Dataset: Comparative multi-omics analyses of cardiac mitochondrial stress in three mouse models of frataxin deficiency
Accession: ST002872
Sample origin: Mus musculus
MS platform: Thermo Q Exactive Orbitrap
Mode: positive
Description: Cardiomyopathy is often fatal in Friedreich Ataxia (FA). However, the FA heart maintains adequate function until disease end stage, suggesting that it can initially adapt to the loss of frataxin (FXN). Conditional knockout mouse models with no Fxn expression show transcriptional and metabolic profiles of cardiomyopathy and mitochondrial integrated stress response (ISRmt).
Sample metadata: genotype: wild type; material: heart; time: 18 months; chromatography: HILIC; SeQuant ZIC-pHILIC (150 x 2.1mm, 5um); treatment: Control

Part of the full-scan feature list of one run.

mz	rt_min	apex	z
145.097	8.25	2.4e4	-
136.048	8.25	2.2e4	-
215.139	8.27	1.7e5	1
219.134	8.27	5.1e4	-
231.134	8.27	3.7e4	-
116.065	8.27	3.2e4	-
245.149	8.27	2.6e4	-
131.118	8.27	2.2e4	-
125.071	8.30	2.6e5	-
162.050	8.30	1.6e5	-
159.113	8.30	6.9e4	-
126.102	8.30	2.9e4	-
320.143	8.30	2.7e4	-
202.042	8.30	2.4e4	-
115.050	8.30	2.3e4	-
156.102	8.30	2.2e4	-
277.089	8.32	2.3e5	1
263.085	8.32	1.8e5	1
241.103	8.32	1.7e5	1
118.083	8.32	7.7e4	-
113.071	8.32	6.9e4	-
118.090	8.32	6.8e4	-
120.090	8.32	5.8e4	-
118.090	8.32	5.3e4	-
129.066	8.32	5.2e4	-
119.083	8.32	4.7e4	-
171.090	8.32	4.6e4	-
405.199	8.32	4.6e4	-
361.119	8.32	3.9e4	-
222.059	8.32	3.0e4	-
156.077	8.32	2.9e4	-
317.155	8.32	2.8e4	-
394.179	8.32	2.5e4	-
168.102	8.34	3.2e5	1
192.074	8.34	2.7e5	1
116.066	8.34	9.5e4	-
118.082	8.34	7.5e4	-
241.129	8.34	3.2e4	-
186.087	8.36	1.4e5	-
214.056	8.36	6.1e4	-
327.158	8.36	5.2e4	-
215.157	8.36	5.2e4	-
149.060	8.36	3.4e4	-
359.103	8.36	2.7e4	-
337.121	8.36	2.7e4	-
70.065	8.38	2.8e5	1
205.118	8.38	2.8e5	1
152.057	8.38	2.1e5	-
322.054	8.38	1.6e5	-
250.051	8.38	1.6e5	-
157.097	8.38	6.4e4	-
247.093	8.38	4.1e4	-
227.100	8.38	3.0e4	-
347.107	8.38	2.9e4	-
143.118	8.38	2.9e4	-
170.081	8.38	2.9e4	-
255.065	8.38	2.9e4	-
126.128	8.38	2.3e4	-
284.098	8.40	2.6e5	1
239.087	8.40	1.6e5	1
148.114	8.40	1.2e5	-
261.069	8.40	1.1e5	-
105.104	8.40	7.7e4	-
302.046	8.40	7.4e4	-
172.133	8.40	4.2e4	-
122.096	8.40	3.9e4	-
198.088	8.40	3.5e4	-
147.117	8.40	3.4e4	-
167.055	8.40	3.2e4	-
200.027	8.40	3.1e4	-
182.078	8.40	3.0e4	-
328.062	8.40	3.0e4	-
198.061	8.40	2.8e4	-
242.151	8.40	2.2e4	-
116.067	8.42	9.4e4	-
174.149	8.42	6.8e4	-
161.092	8.42	3.9e4	-
220.043	8.42	3.8e4	-
245.011	8.42	3.4e4	-
124.076	8.44	1.0e5	-
142.086	8.44	6.6e4	-
219.098	8.46	5.2e4	-
241.079	8.46	4.3e4	-
174.112	8.46	2.7e4	-
175.058	8.46	2.2e4	-
132.102	8.49	3.2e5	-
207.081	8.49	6.2e4	1
223.042	8.49	3.5e4	-
167.082	8.49	3.1e4	-
164.092	8.49	2.7e4	-
195.031	8.49	2.6e4	-
172.112	8.49	2.2e4	-
72.080	8.51	1.2e5	-
164.074	8.51	1.2e5	-
231.170	8.51	8.2e4	-
147.047	8.51	7.9e4	-
267.136	8.51	5.5e4	-
241.227	8.51	4.9e4	-
209.052	8.51	4.8e4	-
182.032	8.51	3.4e4	-
